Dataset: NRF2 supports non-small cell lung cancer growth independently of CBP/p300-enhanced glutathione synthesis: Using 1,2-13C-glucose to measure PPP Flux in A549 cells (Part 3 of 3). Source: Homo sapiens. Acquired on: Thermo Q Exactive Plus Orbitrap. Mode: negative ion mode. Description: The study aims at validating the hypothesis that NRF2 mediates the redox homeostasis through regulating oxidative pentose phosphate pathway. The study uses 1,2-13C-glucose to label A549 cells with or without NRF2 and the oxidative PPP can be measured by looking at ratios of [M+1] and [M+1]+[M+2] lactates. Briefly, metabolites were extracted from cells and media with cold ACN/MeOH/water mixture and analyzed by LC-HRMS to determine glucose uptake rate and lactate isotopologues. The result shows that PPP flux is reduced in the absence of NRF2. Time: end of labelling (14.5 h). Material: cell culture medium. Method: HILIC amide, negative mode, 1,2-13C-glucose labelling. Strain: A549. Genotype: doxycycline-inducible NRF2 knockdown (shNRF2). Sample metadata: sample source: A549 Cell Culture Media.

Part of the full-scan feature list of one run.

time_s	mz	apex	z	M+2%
303	114.935	9.1e5	-	-
303	116.924	2.0e5	-	-
303	306.452	1.2e5	-	-
303	154.938	1.1e5	-	-
303	248.960	1.0e5	-	-
303	248.846	9.0e4	-	-
304	94.979	1.2e6	-	-
304	511.425	3.7e5	-	-
304	169.877	1.8e5	-	-
304	310.849	1.5e5	-	-
304	252.979	1.3e5	-	-
304	512.094	1.2e5	-	-
304	394.308	1.2e5	-	-
304	226.875	9.1e4	-	-
304	293.891	8.8e4	-	-
304	382.394	8.1e4	-	-
305	155.008	1.0e5	-	-
305	155.063	1.0e5	-	-
305	518.752	8.5e4	3	-
305	116.968	1.8e5	-	-
305	60.031	1.6e5	-	-
305	124.051	8.0e4	-	-
305	383.066	7.2e5	-	-
305	60.019	2.1e5	-	-
305	325.185	1.3e5	-	-
305	194.914	1.0e5	-	-
305	369.726	9.9e4	-	-
305	248.986	9.1e4	-	-
306	511.759	2.2e5	-	-
306	211.170	8.1e4	-	-
306	372.069	9.6e4	-	-
306	61.019	1.6e5	-	-
307	116.886	1.5e5	-	-
307	106.040	7.7e5	1	-
307	394.057	8.8e4	-	-
308	155.007	9.7e4	-	-
308	155.063	9.5e4	-	-
309	116.933	3.6e5	-	-
309	250.361	2.0e5	-	-
309	125.899	1.6e5	-	-
309	334.939	1.5e5	-	-
309	273.891	2.0e5	-	-
309	217.011	1.4e5	-	-
309	311.049	8.8e4	-	-
309	131.034	8.4e4	-	-
309	248.987	9.0e4	-	-
309	364.889	8.1e4	-	-
310	99.924	2.6e5	-	-
310	194.817	8.3e4	-	-
310	372.069	8.8e4	-	-
311	116.933	4.2e5	-	-
311	194.913	8.5e4	-	-
311	116.886	1.9e5	-	-
312	99.925	2.9e5	-	-
312	68.013	2.3e5	-	-
312	136.051	1.1e5	-	-
312	257.960	9.2e4	-	-
312	233.924	2.2e5	-	-
312	295.920	1.0e5	-	-
312	297.153	9.9e4	-	-
312	194.914	8.3e4	-	-
313	306.452	1.4e5	-	-
313	155.063	1.1e5	-	-
313	194.896	8.6e4	-	-
313	94.979	1.2e6	-	-
313	250.982	3.1e5	-	-
313	116.968	1.9e5	-	-
313	116.923	1.6e5	-	-
313	169.877	1.6e5	-	-
313	248.960	8.6e4	-	-
314	123.901	5.9e5	-	-
314	116.933	3.9e5	-	-
314	288.542	9.3e4	-	-
314	310.902	5.2e5	-	-
314	383.568	3.5e5	-	-
314	116.923	1.6e5	-	-
314	139.937	1.4e5	-	-
314	311.902	1.3e5	-	-
314	132.867	1.2e5	-	-
314	155.008	1.1e5	-	-
314	389.063	1.6e5	-	-
314	116.886	1.6e5	-	-
314	518.418	9.8e4	-	-
314	310.849	9.7e4	-	-
315	336.899	1.5e5	-	-
315	389.713	9.1e4	-	-
315	227.165	9.5e4	-	-
315	200.023	8.4e4	-	-
316	256.961	4.0e5	-	-
316	137.026	8.1e4	-	-
316	125.899	1.8e5	-	-
316	116.923	1.6e5	-	-
316	68.013	4.0e5	-	-
316	292.892	3.4e5	-	-
317	157.122	2.1e5	-	-
317	62.003	2.2e5	-	-
317	116.968	1.6e5	-	-
317	60.031	1.6e5	-	-
317	155.063	9.5e4	-	-
317	125.899	1.4e5	-	-
318	120.021	1.9e5	-	-
319	116.886	1.7e5	-	-
319	220.971	1.2e5	-	-
319	116.923	1.6e5	-	-
319	120.021	2.0e5	-	-
319	306.252	1.6e5	-	-
319	116.924	1.4e5	-	-
319	283.538	1.0e5	-	-
319	248.847	8.6e4	-	-
320	109.040	3.4e5	-	-
320	136.051	1.5e5	-	-
320	132.056	1.4e5	-	-
320	107.035	1.4e5	-	-
320	122.035	1.2e5	-	-
320	134.035	1.0e5	-	-
320	105.045	9.6e4	-	-
320	120.056	8.3e4	-	-
320	394.057	1.2e5	-	-
321	134.046	7.6e5	-	-
321	132.922	4.8e5	-	-
321	125.899	2.0e5	-	-
321	120.021	1.8e5	-	-
321	217.011	1.5e5	-	-
321	155.063	1.1e5	-	-
322	106.040	8.9e5	-	-
322	96.968	1.5e6	-	-
322	372.320	8.5e4	-	-
323	94.979	1.2e6	-	-
323	137.939	9.1e5	-	-
323	116.933	4.3e5	-	-
323	137.026	8.5e4	-	-
323	194.896	8.2e4	-	-
323	248.960	8.1e4	-	-
323	118.926	6.9e5	-	-
323	146.965	4.1e5	-	-
323	116.886	2.0e5	-	-
323	125.899	1.9e5	-	-
323	391.908	1.9e5	-	-
323	311.169	1.5e5	-	-
323	420.903	1.5e5	-	-
323	76.969	1.3e5	-	-
323	109.941	9.6e4	-	-
323	143.990	8.2e4	-	-
323	265.148	8.0e4	-	-
323	61.971	1.9e5	-	-
323	61.989	1.2e5	-	-
323	248.987	9.5e4	-	-
323	371.059	8.1e4	-	-
324	94.979	1.2e6	-	-
324	134.046	6.3e5	-	-
324	96.968	1.4e6	-	-
324	65.013	1.4e6	-	-
324	136.947	1.1e5	-	-
325	83.024	9.2e5	-	-
325	109.040	4.4e5	-	-
325	124.050	1.6e5	-	-
325	136.051	1.4e5	-	-
325	107.035	1.3e5	-	-
325	110.035	1.3e5	-	-
325	122.035	1.2e5	-	-
325	130.040	1.2e5	-	-
325	132.056	1.0e5	-	-
325	116.034	9.5e4	-	-
325	107.024	9.5e4	-	-
325	118.040	9.0e4	-	-
325	113.034	8.2e4	-	-
325	96.968	1.4e6	-	-
325	120.021	1.8e5	-	-
326	94.979	1.1e6	-	-
326	116.923	1.5e5	-	-
326	116.888	9.9e4	-	-
326	60.019	2.2e5	-	-
326	116.968	1.6e5	-	-
326	155.063	1.0e5	-	-
327	106.040	1.1e6	1	-
327	107.035	1.1e5	-	-
327	65.013	1.3e6	1	-
327	154.996	8.1e4	-	-
327	76.969	1.4e5	-	-
328	94.980	1.0e6	-	-
328	120.021	1.8e5	-	-
328	65.013	1.2e6	-	-
328	169.877	1.6e5	-	-
328	383.819	9.9e4	-	-
328	155.007	9.9e4	-	-
328	94.979	1.3e6	-	-
329	60.019	1.7e5	-	-
329	125.899	1.6e5	-	-
329	155.063	1.0e5	-	-
330	116.968	1.6e5	-	-
330	60.019	1.9e5	-	-
330	120.021	1.5e5	-	-
331	65.013	1.3e6	1	-
331	136.051	1.3e5	-	-
331	107.024	1.1e5	-	-
331	60.031	1.5e5	-	-
332	125.899	1.6e5	-	-
332	378.065	9.6e4	-	-
332	313.931	1.0e6	-	-
332	566.097	1.6e5	1	-
332	234.921	1.5e5	-	-
332	303.013	1.3e5	-	-
332	410.084	1.3e5	-	-
332	385.058	1.1e5	-	-
332	383.819	9.4e4	-	-
332	248.987	8.9e4	-	-
333	116.933	4.2e5	-	-
333	116.886	1.5e5	-	-
333	134.046	7.3e5	-	-
333	176.843	8.2e4	-	-
334	68.013	4.0e5	-	-
334	96.968	1.2e6	-	-
334	125.899	1.9e5	-	-
334	306.252	1.3e5	-	-
334	155.063	9.6e4	-	-
335	362.734	8.5e4	-	-
336	96.968	1.3e6	-	-
336	94.979	1.1e6	-	-
336	116.933	3.9e5	-	-
336	120.021	1.3e5	-	-
336	76.969	1.1e5	-	-
337	325.311	9.7e4	-	-
338	96.968	1.2e6	-	-
338	116.933	3.0e5	-	-
338	155.063	1.0e5	-	-
338	120.056	8.9e4	-	-
339	116.887	1.1e5	-	-
339	386.870	9.7e4	-	-
339	154.940	8.9e4	-	-
339	116.933	3.2e5	-	-
340	94.979	1.2e6	-	-
340	278.001	7.6e5	-	-
340	114.935	7.5e5	-	-
340	134.046	6.9e5	-	-
340	116.933	4.2e5	-	-
340	99.925	2.4e5	-	-
340	125.899	2.1e5	-	-
340	355.978	1.8e5	-	-
340	116.968	1.4e5	-	-
340	217.011	1.4e5	-	-
340	116.923	1.1e5	-	-
340	95.979	1.0e5	-	-
340	306.452	8.8e4	-	-
341	130.040	9.0e4	-	-
341	94.979	1.1e6	-	-
341	154.938	1.1e5	-	-
341	105.045	8.5e4	-	-
342	106.040	1.2e6	-	-
342	96.968	1.2e6	-	-
342	122.035	1.5e5	-	-
342	155.007	1.0e5	-	-
343	124.051	1.5e5	-	-
343	148.051	1.1e5	-	-
343	116.923	1.0e5	-	-
343	96.968	1.3e6	-	-
343	155.063	9.5e4	-	-
344	94.979	1.2e6	-	-
344	125.899	1.6e5	-	-
344	134.046	7.3e5	-	-
344	369.097	1.2e5	-	-
344	116.933	3.7e5	-	-
345	155.006	9.9e4	-	-
345	76.969	1.1e5	-	-
345	116.886	1.1e5	-	-
346	125.899	2.0e5	-	-
346	131.034	8.5e4	-	-
346	127.050	8.7e4	-	-
346	121.040	8.4e4	-	-
347	155.063	9.0e4	-	-
347	116.968	8.8e4	-	-
347	136.051	1.3e5	-	-
347	163.062	9.1e4	-	-
347	83.024	1.3e6	1	-
347	116.933	2.9e5	-	-
347	122.035	1.4e5	-	-
348	134.046	6.6e5	-	-
348	125.899	2.0e5	-	-
348	96.968	1.2e6	-	-
348	94.979	1.1e6	-	-
348	68.013	4.9e5	-	-
348	92.024	1.9e5	-	-
348	217.011	1.1e5	-	-
348	155.007	1.1e5	-	-
349	114.935	8.4e5	-	-
349	116.933	3.9e5	-	-
349	154.939	1.1e5	-	-
349	137.027	9.4e4	-	-
349	116.923	8.5e4	-	-
349	169.877	1.5e5	-	-
349	384.390	9.0e4	-	-
350	134.046	6.2e5	-	-
350	116.933	3.5e5	-	-
350	96.968	1.3e6	-	-
350	154.996	9.5e4	-	-
350	327.087	9.5e4	-	-
350	155.064	9.0e4	-	-
350	116.969	8.3e4	-	-
350	354.086	8.2e4	-	-
351	173.104	2.9e5	-	-
351	125.899	2.4e5	-	-
352	134.046	6.8e5	-	-
352	116.933	2.9e5	-	-
352	169.877	1.4e5	-	-
352	398.124	3.5e5	-	-
352	155.063	1.0e5	-	-
353	469.161	1.0e5	-	-
353	425.124	2.1e5	1	-
354	134.046	5.9e5	-	-
354	186.077	1.6e5	-	-
354	61.971	1.3e5	-	-
355	125.899	1.9e5	-	-
356	96.968	1.2e6	-	-
356	116.933	3.1e5	-	-
356	62.003	1.2e5	-	-
356	155.064	9.0e4	-	-
356	134.046	6.7e5	-	-
356	123.901	6.7e5	-	-
356	268.130	8.4e4	-	-
357	61.019	1.5e5	-	-
357	327.003	1.2e5	-	-
357	125.899	2.5e5	-	-
357	154.940	8.3e4	-	-
357	155.063	9.2e4	-	-
358	125.899	2.2e5	-	-
358	60.019	2.0e5	-	-
358	60.031	1.4e5	-	-
358	134.035	1.1e5	-	-
358	94.979	1.0e6	-	-
360	116.886	9.6e4	-	-
360	94.979	1.2e6	-	-
360	306.452	8.9e4	-	-
360	137.026	8.8e4	-	-
361	114.935	7.6e5	-	-
361	116.923	1.1e5	-	-
362	114.935	8.6e5	-	-
362	125.899	1.9e5	-	-
362	383.568	1.3e5	-	-
362	172.965	9.1e4	-	-
362	248.987	8.4e4	-	-
362	94.979	1.3e6	1	-
362	96.968	1.3e6	-	-
362	137.939	8.4e5	-	-
362	123.901	5.9e5	-	-
362	116.933	4.2e5	-	-
362	76.969	1.4e5	-	-
362	116.888	1.1e5	-	-
362	376.734	8.9e4	-	-
362	282.545	2.1e5	-	-
362	217.011	1.3e5	-	-
362	155.063	1.1e5	-	-
363	116.968	1.4e5	-	-
364	137.026	8.3e4	-	-
364	65.013	1.1e6	-	-
364	125.899	1.7e5	-	-
364	155.007	1.4e5	-	-
364	112.954	1.4e5	-	-
364	376.045	8.4e4	-	-
365	68.013	6.1e5	-	-
365	169.877	1.4e5	-	-
365	511.759	8.4e4	-	-
365	116.933	3.5e5	-	-
365	288.291	1.1e5	-	-
365	384.390	1.8e5	-	-
365	116.923	1.3e5	-	-
366	136.051	1.7e5	-	-
366	113.034	1.7e5	-	-
366	99.019	1.5e5	-	-
366	148.051	1.4e5	-	-
366	134.035	1.2e5	-	-
366	108.019	1.1e5	-	-
366	140.045	1.1e5	-	-
366	84.008	1.0e5	-	-
366	139.050	8.9e4	-	-
366	152.046	8.6e4	-	-
366	121.040	8.3e4	-	-
366	377.397	4.0e5	-	-
366	329.030	1.7e5	-	-
366	366.057	8.5e4	-	-
366	155.007	9.8e4	-	-
366	155.063	9.2e4	-	-
366	250.361	8.1e4	-	-
366	116.968	1.2e5	-	-
367	94.980	1.1e6	-	-
367	125.899	1.7e5	-	-
368	134.046	7.1e5	-	-
368	116.933	3.6e5	-	-
368	376.734	8.9e4	-	-
368	566.097	8.8e4	-	-
368	226.876	8.5e4	-	-
368	172.884	8.2e4	-	-
368	96.969	1.1e6	-	-
368	377.062	5.7e5	-	-
368	107.024	1.6e5	-	-
368	172.949	1.0e5	-	-
368	186.933	9.1e4	-	-
369	134.046	7.0e5	1	-
369	383.066	3.1e5	-	-
369	116.923	1.5e5	-	-
369	154.996	8.4e4	-	-
369	389.063	9.0e4	-	-
